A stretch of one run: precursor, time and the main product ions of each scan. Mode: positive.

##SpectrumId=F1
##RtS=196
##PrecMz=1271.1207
(350.1151, 1000),
(351.1227, 391),
(192.0500, 211),
(106.0657, 165),
(79.0510, 141),
(905.4643, 139),
(1020.4754, 139),
(107.0717, 124),
(174.0558, 122),
(1075.0215, 120),
(318.1400, 117),
(1190.4856, 117),
(352.1060, 113),
(551.1479, 113),
(1094.8408, 113),
(1208.9241, 113),
(981.0985, 107),
(223.1122, 104),
(326.1604, 102),
(439.1487, 98),
(993.8226, 98),
(394.0797, 96),
(114.0350, 94),
(837.1199, 83),
(222.1541, 74),
(499.1777, 70),
(614.9924, 63),
(922.0162, 63),
(388.0731, 61),
(160.0472, 59),
(333.0860, 59),
(350.1694, 59),
(368.1223, 52)

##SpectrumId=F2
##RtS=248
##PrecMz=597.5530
(221.1303, 1000),
(249.1202, 157),
(218.0904, 155),
(520.7784, 151),
(535.5153, 148),
(171.1190, 146),
(195.1169, 144),
(328.1635, 144),
(378.2024, 138),
(459.2485, 138),
(175.0882, 135),
(447.9028, 135),
(99.0893, 129),
(207.1207, 129),
(492.1725, 129),
(538.7772, 129),
(578.2897, 129),
(129.1036, 127),
(387.3963, 127),
(482.5882, 123),
(84.0809, 120),
(506.2156, 118),
(509.2032, 118),
(237.0441, 116),
(346.1750, 116),
(477.2276, 116),
(525.9991, 116),
(482.3175, 114),
(455.1384, 112),
(337.9473, 110),
(339.9015, 110),
(436.2256, 110),
(549.7680, 110),
(222.1251, 108),
(235.0833, 108),
(392.1331, 108)

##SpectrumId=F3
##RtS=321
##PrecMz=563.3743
(563.3734, 1000),
(184.0707, 203),
(284.9394, 168),
(469.7921, 120),
(184.1104, 114),
(299.1311, 103),
(380.3083, 103),
(175.0435, 95),
(275.1070, 94),
(253.9951, 92),
(393.0194, 92),
(104.1101, 90),
(115.9665, 90),
(329.9738, 90),
(543.2808, 90),
(216.1338, 89),
(260.9323, 87),
(349.1217, 86),
(313.0940, 84),
(341.0129, 84),
(202.9791, 82),
(399.0601, 82),
(450.7049, 82),
(240.0960, 81),
(413.1765, 81),
(507.2127, 81),
(213.0472, 79),
(438.0544, 79),
(95.0821, 78),
(292.7807, 78),
(447.2216, 78),
(292.8045, 76),
(303.1567, 74),
(190.9701, 73),
(272.0197, 71),
(287.1142, 71)

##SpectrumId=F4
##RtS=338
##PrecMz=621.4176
(621.4199, 1000),
(359.2621, 212),
(184.0733, 182),
(105.1146, 135),
(194.0621, 130),
(184.1132, 127),
(173.0218, 121),
(291.9958, 119),
(284.1986, 114),
(335.0705, 107),
(213.0561, 103),
(339.0960, 103),
(382.1678, 102),
(111.0032, 97),
(185.0801, 97),
(565.2760, 97),
(354.1392, 94),
(380.7042, 91),
(211.1078, 88),
(354.8540, 88),
(387.1972, 88),
(381.0689, 86),
(104.1061, 85),
(341.2473, 83),
(148.9908, 81),
(401.1001, 81),
(565.2429, 81),
(288.0958, 78),
(453.1225, 78),
(547.8174, 78),
(149.1291, 77),
(196.0471, 77),
(299.2414, 77),
(550.3187, 77),
(215.0832, 75),
(285.0873, 75)

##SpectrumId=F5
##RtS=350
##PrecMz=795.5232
(409.2542, 1000),
(410.2592, 265),
(184.0710, 121),
(406.2198, 105),
(411.2998, 90),
(142.9460, 86),
(151.0065, 82),
(369.2054, 78),
(458.1715, 73),
(545.2889, 73),
(404.8468, 71),
(596.6995, 68),
(411.2583, 67),
(523.1992, 67),
(235.1199, 66),
(410.3207, 66),
(253.9064, 65),
(269.1749, 65),
(443.2053, 65),
(701.1885, 64),
(204.0255, 63),
(658.9808, 63),
(278.1255, 62),
(362.1933, 62),
(158.9118, 60),
(302.9733, 59),
(406.9052, 58),
(617.3865, 58),
(287.1112, 57),
(407.2245, 57),
(732.6693, 57),
(660.1856, 56),
(329.1114, 55),
(408.2255, 54),
(409.3023, 54),
(323.0558, 52)

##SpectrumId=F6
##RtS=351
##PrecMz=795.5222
(409.2563, 1000),
(410.2593, 319),
(408.9957, 107),
(411.2629, 78),
(645.0629, 77),
(513.1763, 76),
(229.1175, 75),
(313.0307, 75),
(665.0978, 75),
(228.9791, 73),
(141.1195, 70),
(87.0968, 69),
(337.2716, 69),
(351.0967, 67),
(337.0563, 65),
(753.9349, 65),
(351.1861, 63),
(521.2776, 63),
(340.2975, 61),
(413.1886, 61),
(694.1685, 60),
(704.9835, 60),
(304.1647, 58),
(405.1988, 56),
(407.2381, 56),
(762.8580, 55),
(383.6923, 54),
(386.0048, 54),
(660.4358, 54),
(239.8989, 51),
(184.0780, 50),
(731.4806, 50),
(780.5949, 50),
(344.8302, 49),
(374.1234, 48),
(409.3180, 48)

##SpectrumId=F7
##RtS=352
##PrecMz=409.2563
(409.2564, 1000),
(295.1496, 121),
(105.0738, 105),
(295.1267, 91),
(255.1116, 85),
(185.1314, 80),
(274.9785, 80),
(309.1601, 79),
(227.0641, 78),
(353.2008, 75),
(104.1020, 74),
(204.1364, 74),
(244.0456, 72),
(295.0267, 70),
(143.0887, 68),
(292.9578, 68),
(279.0347, 67),
(145.0955, 65),
(191.1763, 64),
(287.2697, 64),
(180.0895, 63),
(351.1863, 62),
(185.0746, 60),
(283.1405, 59),
(244.8848, 58),
(148.9956, 57),
(223.1363, 57),
(269.1326, 57),
(158.1086, 56),
(171.0324, 56),
(233.0645, 56),
(301.1079, 56),
(300.0361, 54),
(388.1129, 54),
(211.0240, 53),
(311.1872, 53)

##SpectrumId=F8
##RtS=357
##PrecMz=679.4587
(679.4625, 1000),
(184.0714, 259),
(272.1377, 179),
(409.2535, 179),
(405.0267, 177),
(620.7248, 169),
(337.1110, 156),
(393.2007, 156),
(449.2965, 156),
(369.1990, 149),
(187.0430, 146),
(414.9279, 146),
(542.0582, 146),
(286.9866, 144),
(502.7733, 144),
(379.8665, 141),
(200.9029, 138),
(230.0692, 138),
(287.0741, 138),
(604.9436, 138),
(86.0942, 136),
(660.2263, 136),
(516.3514, 133),
(590.1187, 133),
(367.2194, 131),
(401.1515, 128),
(149.0076, 126),
(284.8790, 126),
(341.0789, 126),
(365.1956, 123),
(451.1355, 123),
(453.1855, 123),
(444.1037, 120),
(503.1879, 120),
(621.4382, 120),
(165.0875, 118)

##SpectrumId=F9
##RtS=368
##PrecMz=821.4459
(437.1913, 1000),
(407.2379, 510),
(438.1966, 454),
(439.1936, 105),
(400.3317, 100),
(439.4242, 99),
(371.0385, 94),
(405.2307, 91),
(408.2401, 91),
(411.2876, 91),
(311.2080, 90),
(386.2274, 90),
(440.2205, 90),
(407.1417, 87),
(203.0329, 85),
(286.8216, 85),
(402.2431, 85),
(184.0726, 84),
(308.1576, 84),
(659.0214, 84),
(98.9587, 81),
(187.1464, 79),
(285.1777, 79),
(173.1288, 78),
(636.3631, 75),
(276.7910, 70),
(423.2906, 70),
(581.0273, 70),
(415.2024, 68),
(335.2267, 67),
(437.3889, 67),
(453.1643, 67),
(763.3411, 65),
(212.8441, 64),
(405.1955, 64),
(402.3228, 62)

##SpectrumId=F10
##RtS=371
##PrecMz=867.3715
(453.1670, 1000),
(454.1722, 351),
(455.1720, 135),
(437.1960, 89),
(453.2385, 41),
(456.1731, 33),
(291.0724, 29),
(227.9246, 24),
(184.0720, 24),
(656.9719, 24),
(104.1101, 23),
(146.1317, 22),
(451.8326, 22),
(197.1228, 21),
(277.2080, 21)

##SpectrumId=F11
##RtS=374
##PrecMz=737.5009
(737.5004, 1000),
(437.1928, 375),
(438.1905, 197),
(408.3136, 156),
(735.4238, 147),
(407.2458, 143),
(393.2596, 139),
(129.1056, 134),
(135.0419, 134),
(313.1712, 132),
(723.1439, 125),
(353.1779, 123),
(233.0243, 121),
(315.1584, 121),
(628.2552, 121),
(498.1615, 119),
(618.3792, 119),
(496.1227, 115),
(130.0621, 110),
(260.1172, 110),
(414.2355, 110),
(475.1799, 110),
(568.1523, 110),
(699.3627, 110),
(317.0527, 108),
(425.1205, 108),
(439.2079, 108),
(310.1322, 104),
(519.7580, 104),
(426.2935, 102),
(497.1770, 102),
(237.1603, 100),
(387.2045, 100),
(425.1912, 100),
(600.9700, 100),
(226.1093, 97)

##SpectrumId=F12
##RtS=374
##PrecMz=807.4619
(437.1940, 1000),
(438.1962, 237),
(389.2372, 112),
(199.1456, 92),
(470.2141, 92),
(439.2240, 90),
(184.0753, 85),
(407.2515, 81),
(409.2259, 77),
(318.9740, 76),
(386.0983, 76),
(498.1526, 75),
(530.1420, 75),
(357.2090, 71),
(335.2119, 70),
(193.1159, 69),
(422.2359, 69),
(230.0510, 67),
(281.0302, 67),
(485.7241, 67),
(349.1177, 66),
(393.3029, 66),
(436.7280, 66),
(464.2074, 66),
(643.8816, 66),
(790.4053, 66),
(393.2656, 65),
(437.0770, 65),
(472.1559, 65),
(763.3846, 65),
(438.8034, 64),
(440.2995, 64),
(454.1679, 62),
(794.5127, 62),
(149.1386, 61),
(413.2348, 61)

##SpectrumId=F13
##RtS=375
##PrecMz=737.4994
(737.4985, 1000),
(437.1902, 255),
(569.8262, 110),
(692.1585, 101),
(335.2139, 99),
(664.3801, 99),
(184.0710, 98),
(271.1842, 95),
(735.5989, 95),
(324.1105, 92),
(496.3664, 92),
(408.1490, 89),
(309.1144, 86),
(365.2525, 86),
(453.0838, 86),
(146.9883, 84),
(251.0541, 84),
(425.1943, 82),
(438.1999, 82),
(576.0307, 82),
(351.1785, 78),
(369.1872, 78),
(377.2017, 76),
(130.0667, 75),
(415.1991, 72),
(439.1986, 72),
(441.2136, 72),
(486.8596, 72),
(129.1027, 70),
(269.1063, 70),
(422.2278, 70),
(683.1042, 70),
(411.2107, 69),
(417.1415, 69),
(517.1555, 69),
(296.0584, 67)

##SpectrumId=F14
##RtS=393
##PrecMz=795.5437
(795.5449, 1000),
(184.0742, 313),
(407.2382, 188),
(591.3168, 159),
(777.4435, 159),
(408.2415, 157),
(393.2595, 129),
(171.0687, 111),
(478.3357, 107),
(734.2250, 107),
(552.0823, 106),
(628.5296, 106),
(293.0937, 104),
(426.2445, 102),
(521.0189, 102),
(618.2609, 102),
(409.2985, 100),
(792.5924, 100),
(268.9825, 98),
(352.1516, 98),
(383.2563, 98),
(622.2114, 98),
(556.1908, 96),
(413.1765, 94),
(493.3861, 94),
(511.1833, 94),
(431.1133, 92),
(539.3680, 92),
(686.9493, 92),
(425.2273, 90),
(503.1835, 90),
(522.3129, 88),
(633.3980, 88),
(723.5560, 88),
(792.4581, 88),
(348.1047, 86)

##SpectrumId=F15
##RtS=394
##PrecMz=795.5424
(795.5408, 1000),
(184.0722, 766),
(185.0759, 246),
(157.1924, 182),
(286.1620, 157),
(407.2480, 157),
(289.0443, 153),
(666.2565, 149),
(304.9937, 147),
(97.0675, 139),
(525.1968, 128),
(140.0729, 126),
(407.2241, 124),
(762.3964, 124),
(386.2780, 122),
(427.1764, 118),
(81.0322, 116),
(299.1034, 116),
(479.1923, 112),
(226.1691, 108),
(391.2409, 106),
(503.1850, 106),
(431.2452, 104),
(491.3039, 99),
(383.2174, 97),
(496.3450, 97),
(521.2092, 97),
(613.3721, 97),
(792.4138, 97),
(104.1070, 95),
(159.0772, 93),
(340.1176, 93),
(521.3468, 93),
(542.3323, 93),
(665.3487, 93),
(754.1364, 93)

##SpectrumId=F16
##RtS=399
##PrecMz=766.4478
(184.0737, 1000),
(391.2430, 338),
(393.2641, 179),
(85.0700, 153),
(407.2365, 143),
(385.2050, 131),
(496.3339, 129),
(749.4339, 128),
(337.2829, 124),
(531.2365, 124),
(764.4269, 123),
(746.4693, 119),
(183.0601, 114),
(104.1061, 109),
(249.1086, 109),
(364.9035, 104),
(400.2049, 104),
(730.2990, 104),
(763.4164, 104),
(323.1954, 101),
(425.1867, 99),
(483.2527, 98),
(241.0674, 95),
(311.2609, 95),
(336.1011, 95),
(472.8652, 95),
(382.0202, 91),
(746.4166, 91),
(86.0943, 90),
(432.2247, 90),
(419.2559, 88),
(497.3285, 88),
(619.3889, 88),
(762.5018, 88),
(171.0689, 86),
(297.7783, 85)

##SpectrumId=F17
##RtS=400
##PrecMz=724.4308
(184.0730, 1000),
(124.9995, 248),
(86.0998, 232),
(724.4369, 224),
(185.0773, 207),
(346.0790, 163),
(385.2320, 159),
(330.1436, 140),
(479.3406, 134),
(105.1165, 126),
(637.3666, 126),
(365.2337, 124),
(496.3546, 124),
(140.0683, 122),
(478.3335, 122),
(722.4285, 122),
(385.2788, 118),
(497.3459, 116),
(487.2108, 114),
(386.2315, 112),
(645.3761, 112),
(295.1666, 110),
(364.2657, 110),
(384.2378, 110),
(420.2860, 110),
(611.2378, 108),
(119.0869, 106),
(174.0665, 106),
(476.2946, 106),
(586.2861, 104),
(351.2756, 102),
(391.2451, 102),
(660.3747, 102),
(688.5395, 102),
(709.3977, 102),
(243.9896, 98)

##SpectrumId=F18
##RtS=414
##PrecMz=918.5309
(184.0722, 1000),
(918.5290, 194),
(900.5289, 97),
(916.5179, 87),
(882.5094, 79),
(898.5026, 75),
(185.0774, 74),
(880.4865, 64),
(496.3347, 59),
(912.5245, 57),
(544.3354, 56),
(678.9848, 55),
(904.1670, 55),
(347.9894, 54),
(469.7270, 54),
(884.5318, 54),
(216.0547, 53),
(603.0768, 52),
(548.2212, 51),
(673.7324, 51),
(486.3199, 50),
(624.2554, 50),
(463.3467, 49),
(545.2929, 49),
(550.2570, 49),
(104.1048, 48),
(337.2603, 48),
(650.3387, 48),
(780.4886, 48),
(795.4427, 48),
(301.2109, 47),
(480.3075, 47),
(701.3615, 47),
(183.9969, 46),
(385.1535, 46),
(602.3391, 46)

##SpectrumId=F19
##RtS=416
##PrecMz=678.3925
(184.0731, 1000),
(185.0734, 141),
(599.2911, 133),
(676.3727, 95),
(678.3984, 91),
(162.0543, 66),
(95.0587, 64),
(166.0849, 62),
(491.1539, 61),
(86.0960, 60),
(184.0077, 60),
(137.0613, 59),
(152.0781, 58),
(561.2742, 57),
(311.1411, 56),
(81.0672, 55),
(98.9843, 55),
(125.0002, 54),
(186.0871, 54),
(464.7513, 54),
(494.3060, 54),
(104.1120, 53),
(223.0499, 53),
(617.3004, 52),
(676.4461, 52),
(475.8473, 51),
(271.1153, 50),
(475.3531, 50),
(485.2946, 50),
(205.0914, 48),
(617.3333, 48),
(180.0305, 47),
(273.1287, 47),
(467.7430, 47),
(156.9631, 45),
(253.1036, 45)

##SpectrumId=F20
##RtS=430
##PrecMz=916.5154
(184.0727, 1000),
(916.5152, 197),
(185.0744, 163),
(884.5610, 90),
(912.6365, 86),
(881.4963, 83),
(602.3334, 81),
(914.5021, 80),
(880.4913, 77),
(621.3509, 68),
(620.3599, 68),
(896.5094, 67),
(494.3484, 63),
(235.1135, 62),
(396.1897, 59),
(882.5193, 59),
(603.3467, 58),
(891.4383, 58),
(900.5536, 58),
(317.2117, 57),
(524.3858, 57),
(529.2769, 56),
(606.4349, 56),
(881.9970, 56),
(912.4933, 54),
(193.1406, 53),
(221.0829, 53),
(275.0802, 53),
(652.3943, 53),
(492.2116, 52),
(104.1079, 51),
(199.1202, 51),
(623.3665, 51),
(632.3770, 51),
(644.3906, 50),
(225.1238, 49)

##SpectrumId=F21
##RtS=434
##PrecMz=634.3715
(184.0738, 1000),
(341.2063, 163),
(317.2070, 162),
(318.2170, 95),
(185.0853, 77),
(478.3302, 72),
(313.2779, 71),
(327.3395, 59),
(155.0138, 57),
(331.7238, 56),
(295.2314, 53),
(370.2005, 53),
(447.3000, 53),
(95.0472, 52),
(137.1011, 52),
(137.1337, 52),
(109.1054, 51),
(192.9614, 51),
(254.1853, 51),
(434.3761, 51),
(475.3255, 50),
(153.0531, 50),
(149.1363, 48),
(576.2840, 47),
(193.0360, 46),
(208.1433, 46),
(274.1714, 46),
(340.0959, 46),
(343.2258, 44),
(425.2438, 44),
(479.1491, 44),
(567.4565, 44),
(186.0792, 43),
(237.1084, 43),
(340.2939, 42),
(124.9981, 41)

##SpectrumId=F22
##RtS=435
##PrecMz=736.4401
(184.0735, 1000),
(185.0785, 202),
(736.4410, 131),
(477.3553, 121),
(341.3019, 110),
(409.2043, 80),
(134.0678, 67),
(551.4199, 66),
(317.0745, 65),
(328.3260, 62),
(135.0444, 59),
(722.4184, 58),
(124.1219, 56),
(517.3462, 56),
(239.2346, 55),
(391.0401, 55),
(350.1554, 54),
(269.1458, 53),
(297.0721, 53),
(460.0461, 53),
(700.4736, 52),
(104.1062, 51),
(503.7193, 51),
(578.4721, 51),
(84.0828, 50),
(381.2941, 50),
(311.2014, 49),
(593.3662, 49),
(86.0987, 48),
(95.9545, 48),
(369.2491, 48),
(550.3561, 48),
(187.0188, 48),
(210.9404, 48),
(317.2075, 48),
(383.3229, 48)

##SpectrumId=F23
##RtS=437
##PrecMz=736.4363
(184.0728, 1000),
(736.4425, 136),
(477.3528, 100),
(341.3111, 92),
(393.2628, 77),
(734.4553, 73),
(560.7336, 62),
(438.1991, 62),
(86.0979, 54),
(409.1953, 54),
(413.3261, 54),
(439.2431, 54),
(478.3604, 54),
(560.3618, 54),
(343.3848, 53),
(415.2101, 53),
(408.1855, 52),
(519.3960, 52),
(734.4115, 52),
(185.0733, 51),
(287.0844, 51),
(443.2665, 51),
(134.9681, 50),
(185.9545, 49),
(242.1240, 49),
(533.3821, 49),
(339.2940, 48),
(121.0997, 46),
(197.0977, 46),
(417.2677, 45),
(112.9953, 44),
(333.0974, 44),
(480.3378, 44),
(476.2470, 43),
(732.4327, 43),
(264.2438, 42)

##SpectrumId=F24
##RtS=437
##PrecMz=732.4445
(184.0736, 1000),
(672.3563, 128),
(730.4380, 117),
(341.3050, 110),
(185.0833, 74),
(671.3520, 68),
(673.3326, 66),
(547.3622, 65),
(549.3744, 56),
(342.3037, 54),
(359.2184, 54),
(670.3374, 50),
(129.0621, 49),
(277.2113, 49),
(302.9699, 48),
(435.9644, 48),
(437.1977, 48),
(647.4280, 48),
(402.2379, 47),
(593.3490, 46),
(584.3384, 45),
(199.0645, 45),
(698.4332, 44),
(159.0798, 42),
(295.2657, 42),
(88.9319, 40),
(186.0711, 40),
(322.7915, 40),
(355.3071, 40),
(397.2871, 40),
(466.2266, 40),
(478.3315, 40),
(338.1375, 40),
(584.7133, 40),
(714.4260, 40),
(45.0257, 39)

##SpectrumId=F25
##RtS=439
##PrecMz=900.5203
(184.0734, 1000),
(900.5141, 198),
(898.5068, 150),
(478.3334, 59),
(496.3581, 55),
(883.5125, 54),
(884.5175, 54),
(880.4905, 48),
(881.4894, 47),
(185.0747, 44),
(707.4710, 44),
(125.0056, 43),
(864.4703, 43),
(898.5815, 43),
(497.3545, 41),
(499.1294, 40),
(122.0750, 39),
(135.1159, 38),
(174.0953, 38),
(340.2980, 38),
(517.5037, 38),
(882.5341, 38),
(884.3788, 38),
(281.1169, 37),
(840.5290, 37),
(854.4870, 37),
(173.9930, 37),
(232.1513, 37),
(896.4678, 37),
(803.4018, 36),
(356.1580, 35),
(602.3323, 35),
(293.2128, 35),
(199.0756, 34),
(457.1507, 34),
(604.3422, 34)

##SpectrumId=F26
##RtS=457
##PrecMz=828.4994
(184.0725, 1000),
(826.4913, 120),
(313.2764, 109),
(439.3452, 74),
(186.0765, 71),
(813.5018, 70),
(767.5295, 65),
(824.5101, 65),
(342.3193, 64),
(813.5228, 64),
(367.2335, 60),
(659.4758, 57),
(143.0126, 55),
(280.1779, 53),
(291.1707, 53),
(669.8998, 53),
(211.0932, 52),
(496.3268, 52),
(808.4471, 52),
(107.0492, 51),
(287.1348, 51),
(580.2897, 51),
(774.5420, 51),
(125.0981, 50),
(149.0586, 50),
(311.0888, 50),
(319.1742, 49),
(420.2719, 49),
(337.1658, 49),
(587.2828, 49),
(687.5330, 49),
(459.1294, 48),
(98.9825, 47),
(156.0382, 47),
(198.0477, 47),
(266.2866, 47)

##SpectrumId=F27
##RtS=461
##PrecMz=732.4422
(184.0731, 1000),
(732.4417, 196),
(185.0741, 184),
(575.3939, 92),
(347.2192, 75),
(110.0294, 66),
(591.3947, 64),
(109.0806, 60),
(215.0694, 60),
(323.1990, 59),
(730.4406, 59),
(405.2952, 58),
(671.3779, 58),
(69.0517, 57),
(451.1824, 57),
(496.3493, 57),
(104.1122, 56),
(255.9283, 56),
(342.3113, 56),
(184.1321, 54),
(348.2274, 53),
(577.2917, 53),
(477.3020, 53),
(689.3696, 53),
(223.1483, 52),
(191.0939, 51),
(252.0634, 51),
(203.0360, 50),
(555.3572, 50),
(686.3822, 50),
(145.0620, 49),
(261.0739, 49),
(389.2692, 49),
(320.2254, 48),
(467.1255, 48),
(124.9994, 47)

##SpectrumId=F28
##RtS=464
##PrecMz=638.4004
(184.0744, 1000),
(185.0793, 124),
(186.0846, 103),
(366.2906, 94),
(477.3407, 94),
(341.3045, 86),
(319.2157, 77),
(370.0858, 65),
(293.2077, 63),
(313.2066, 61),
(443.2579, 60),
(636.4385, 60),
(175.8044, 59),
(507.4241, 59),
(86.0998, 58),
(193.1244, 57),
(100.0448, 56),
(123.0169, 56),
(252.9160, 54),
(577.3390, 53),
(586.7482, 51),
(282.0711, 49),
(123.1161, 48),
(89.0631, 47),
(336.1190, 47),
(343.2282, 47),
(478.2662, 47),
(503.1880, 47),
(311.2537, 46),
(369.1113, 46),
(467.0430, 46),
(229.1054, 44),
(635.4498, 44),
(430.1976, 43),
(499.3427, 43),
(137.0615, 41)

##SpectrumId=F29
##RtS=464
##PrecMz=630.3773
(184.0738, 1000),
(571.2976, 340),
(447.3094, 299),
(630.3722, 295),
(448.3110, 141),
(264.0757, 137),
(146.0019, 113),
(237.1237, 102),
(225.1122, 98),
(292.3047, 95),
(86.0965, 93),
(307.1466, 93),
(489.3571, 93),
(119.0478, 92),
(161.0263, 92),
(135.0836, 90),
(305.2126, 90),
(222.0774, 87),
(287.2864, 86),
(380.1223, 86),
(449.3043, 86),
(507.3748, 86),
(181.1019, 84),
(185.0743, 84),
(290.0660, 84),
(348.2012, 84),
(616.8087, 84),
(98.9845, 83),
(293.2197, 81),
(368.1190, 81),
(197.0781, 80),
(152.0758, 78),
(347.2138, 77),
(287.0315, 75),
(559.2047, 74),
(125.0029, 72)

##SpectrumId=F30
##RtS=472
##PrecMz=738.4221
(184.0730, 1000),
(185.0813, 331),
(341.3094, 206),
(679.3471, 204),
(503.3692, 200),
(385.2871, 183),
(466.3652, 174),
(504.4485, 174),
(738.4255, 170),
(95.0905, 166),
(506.3686, 153),
(279.2574, 138),
(377.2758, 134),
(86.0095, 130),
(211.1340, 130),
(639.6731, 130),
(189.0906, 127),
(233.0430, 127),
(520.3711, 125),
(247.0142, 121),
(249.1119, 121),
(267.2610, 121),
(283.0472, 121),
(331.1489, 121),
(351.2462, 121),
(481.3427, 121),
(546.3383, 121),
(280.1684, 119),
(163.0813, 117),
(205.0920, 117),
(551.3875, 117),
(572.3118, 117),
(643.4594, 117),
(125.0049, 115),
(177.1302, 115),
(720.5233, 115)

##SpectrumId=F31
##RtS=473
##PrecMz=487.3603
(487.3596, 1000),
(184.0809, 153),
(153.0556, 146),
(134.0990, 140),
(216.0522, 129),
(315.2330, 125),
(298.2690, 123),
(185.0747, 116),
(198.9945, 114),
(238.0400, 112),
(312.3315, 110),
(419.8789, 110),
(140.9945, 103),
(337.0822, 99),
(345.1591, 99),
(195.0575, 97),
(377.2563, 95),
(403.4924, 95),
(267.1959, 92),
(163.0710, 88),
(188.9429, 88),
(151.0383, 86),
(158.0611, 86),
(288.0554, 80),
(333.1666, 80),
(345.2404, 80),
(354.2328, 77),
(189.1260, 73),
(319.0739, 71),
(435.8775, 71),
(447.2894, 71),
(481.0005, 69),
(295.0268, 62),
(393.1420, 62),
(253.0616, 49),
(482.0693, 49)

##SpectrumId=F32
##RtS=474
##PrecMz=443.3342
(443.3346, 1000),
(184.0741, 187),
(216.1222, 91),
(197.1172, 82),
(125.0001, 80),
(171.0688, 80),
(274.1912, 80),
(322.6844, 79),
(227.1269, 77),
(311.2852, 76),
(215.1327, 75),
(206.9977, 71),
(432.5262, 69),
(203.1095, 66),
(205.0168, 66),
(178.9682, 65),
(240.0991, 64),
(366.8463, 62),
(213.0850, 61),
(48.9422, 59),
(159.1224, 59),
(163.0150, 59),
(347.1375, 59),
(129.0508, 57),
(186.1416, 55),
(189.0958, 54),
(440.8506, 54),
(100.0772, 53),
(164.8092, 48),
(313.2700, 48),
(357.1905, 47),
(301.1423, 46),
(181.0564, 44),
(123.0522, 39)

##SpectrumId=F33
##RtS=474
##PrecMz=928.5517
(184.0748, 1000),
(928.5591, 274),
(926.5321, 102),
(924.5259, 94),
(631.3846, 84),
(912.5419, 84),
(745.4694, 80),
(421.2320, 79),
(749.4551, 78),
(87.1042, 75),
(894.5415, 75),
(908.5153, 74),
(356.1881, 72),
(913.5792, 71),
(925.5472, 70),
(384.7328, 68),
(238.0153, 67),
(871.3337, 67),
(87.0282, 65),
(333.2353, 65),
(782.4233, 65),
(892.5123, 65),
(693.3571, 64),
(876.5601, 64),
(924.4781, 64),
(869.5039, 63),
(908.5408, 62),
(213.0414, 61),
(506.3593, 61),
(664.1192, 61),
(185.0748, 60),
(564.0758, 60),
(627.0007, 59),
(683.4164, 59),
(781.4839, 59),
(538.3876, 58)

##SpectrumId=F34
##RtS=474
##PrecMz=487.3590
(487.3592, 1000),
(104.1101, 137),
(447.3100, 137),
(271.0927, 122),
(298.2711, 113),
(81.0287, 109),
(129.0689, 105),
(296.0312, 98),
(162.0470, 94),
(202.7753, 92),
(330.6819, 92),
(343.2153, 89),
(485.3653, 89),
(125.0003, 83),
(223.9714, 83),
(367.2195, 81),
(485.6675, 81),
(347.1449, 77),
(184.0729, 75),
(477.2234, 75),
(128.0704, 73),
(140.9897, 73),
(263.0850, 73),
(346.3231, 73),
(447.1671, 72),
(206.0807, 70),
(241.9848, 68),
(177.0877, 66),
(168.0378, 64),
(303.0841, 64),
(478.3445, 62),
(55.0767, 60),
(110.0230, 60),
(479.4668, 56),
(449.1154, 53),
(264.0660, 45)

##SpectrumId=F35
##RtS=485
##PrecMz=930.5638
(184.0732, 1000),
(928.5521, 143),
(926.5238, 140),
(908.5298, 131),
(930.5623, 120),
(916.4861, 91),
(912.5450, 88),
(185.0756, 85),
(910.5485, 79),
(927.5320, 75),
(898.5811, 74),
(104.1100, 73),
(336.2208, 71),
(913.5601, 71),
(228.1194, 69),
(127.0734, 66),
(911.5461, 66),
(598.2975, 62),
(764.4943, 62),
(567.5127, 61),
(577.1856, 61),
(683.4156, 61),
(255.2287, 61),
(312.1237, 61),
(868.5560, 61),
(900.5192, 60),
(660.4191, 59),
(910.9460, 59),
(183.0625, 58),
(485.1853, 58),
(313.1876, 57),
(553.1379, 57),
(585.4867, 57),
(661.1148, 57),
(218.9688, 56),
(800.4910, 55)

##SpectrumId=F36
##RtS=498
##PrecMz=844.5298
(184.0731, 1000),
(537.3920, 129),
(476.2819, 75),
(444.1417, 69),
(842.5276, 68),
(319.2124, 65),
(399.2430, 65),
(185.1125, 64),
(492.3758, 64),
(245.1586, 63),
(496.3605, 63),
(672.4134, 63),
(824.5061, 63),
(538.3902, 63),
(297.1303, 62),
(479.2234, 62),
(124.9982, 61),
(844.5288, 58),
(620.9878, 57),
(169.2046, 56),
(510.2448, 56),
(670.4785, 56),
(185.0806, 55),
(339.2974, 55),
(267.1536, 54),
(568.3047, 54),
(267.2641, 53),
(313.0520, 53),
(341.3115, 53),
(829.5240, 53),
(166.9086, 52),
(259.1375, 52),
(314.2631, 52),
(661.4226, 52),
(840.4722, 52),
(107.0370, 51)

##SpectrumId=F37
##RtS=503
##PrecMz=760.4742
(184.0735, 1000),
(760.4709, 135),
(109.1159, 102),
(447.3652, 98),
(112.9975, 88),
(341.3107, 88),
(186.0728, 84),
(203.1040, 82),
(504.0362, 79),
(419.2886, 76),
(379.3383, 75),
(80.0334, 74),
(661.4741, 74),
(86.9764, 72),
(587.3846, 72),
(327.1996, 71),
(177.1143, 68),
(449.2381, 68),
(713.3907, 68),
(335.2417, 67),
(339.2866, 67),
(494.2039, 66),
(708.4139, 66),
(597.4434, 64),
(620.4087, 64),
(643.8123, 64),
(381.9659, 63),
(306.1653, 62),
(686.3668, 62),
(199.1152, 60),
(205.0691, 60),
(316.0666, 60),
(368.1537, 60),
(716.4948, 60),
(95.0822, 59),
(409.2669, 59)

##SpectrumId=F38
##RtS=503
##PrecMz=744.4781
(184.0742, 1000),
(131.0868, 159),
(86.0956, 138),
(143.0746, 104),
(351.1828, 96),
(744.4813, 93),
(185.0817, 86),
(121.0670, 85),
(85.9579, 83),
(152.1348, 83),
(261.1157, 83),
(217.0732, 82),
(439.1416, 82),
(71.9710, 81),
(726.4526, 81),
(146.9813, 78),
(413.2619, 77),
(185.1275, 75),
(220.0381, 75),
(515.0836, 73),
(321.3150, 70),
(710.4100, 70),
(484.3723, 67),
(742.4534, 67),
(303.1363, 64),
(341.2924, 64),
(389.2976, 64),
(430.1775, 64),
(480.1597, 64),
(557.4111, 64),
(273.0899, 62),
(505.2821, 62),
(444.8754, 60),
(703.3597, 60),
(520.8199, 59),
(687.4348, 59)

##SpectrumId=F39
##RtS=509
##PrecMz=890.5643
(184.0736, 1000),
(890.5622, 185),
(890.5521, 150),
(888.5484, 109),
(185.0750, 99),
(558.4379, 75),
(868.5181, 75),
(870.5584, 72),
(144.0984, 66),
(137.1335, 63),
(104.0106, 62),
(129.0597, 60),
(279.1371, 60),
(524.3768, 60),
(342.3094, 59),
(185.1122, 58),
(268.2816, 58),
(547.3836, 58),
(711.4682, 57),
(133.0625, 56),
(137.0660, 56),
(428.2179, 56),
(833.4573, 56),
(850.4698, 56),
(283.2002, 55),
(715.5886, 55),
(133.0006, 54),
(189.0901, 54),
(198.0893, 54),
(208.1000, 54),
(295.1764, 54),
(505.3831, 53),
(727.4905, 53),
(854.5250, 52),
(886.5450, 52),
(181.0990, 51)

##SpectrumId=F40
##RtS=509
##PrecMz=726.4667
(184.0736, 1000),
(353.2646, 199),
(189.0955, 168),
(183.0113, 137),
(146.9796, 125),
(723.4428, 115),
(374.2221, 110),
(185.0959, 106),
(611.1975, 106),
(125.0024, 104),
(373.2146, 103),
(542.4880, 103),
(116.0777, 101),
(209.0732, 101),
(390.3162, 101),
(496.3526, 101),
(543.3310, 101),
(389.1546, 98),
(449.7722, 94),
(185.0310, 92),
(172.1674, 91),
(185.0768, 91),
(545.2278, 91),
(68.9739, 87),
(215.1382, 87),
(340.1467, 87),
(540.4282, 87),
(167.0623, 86),
(339.2930, 86),
(395.3118, 86),
(444.1324, 86),
(696.3847, 86),
(426.2439, 84),
(368.1866, 81),
(439.2987, 81),
(463.3680, 81)

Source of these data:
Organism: Mus musculus
Instrument: maXis
Study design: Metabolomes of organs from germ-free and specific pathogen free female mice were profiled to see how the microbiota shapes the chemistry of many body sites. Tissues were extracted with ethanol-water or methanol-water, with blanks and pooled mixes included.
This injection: sex: female; genotype: specific pathogen free; extract: ethanol-water (9:1); method: extraction ethanol-water (9:1); C18 positive ESI; health: healthy
Dataset: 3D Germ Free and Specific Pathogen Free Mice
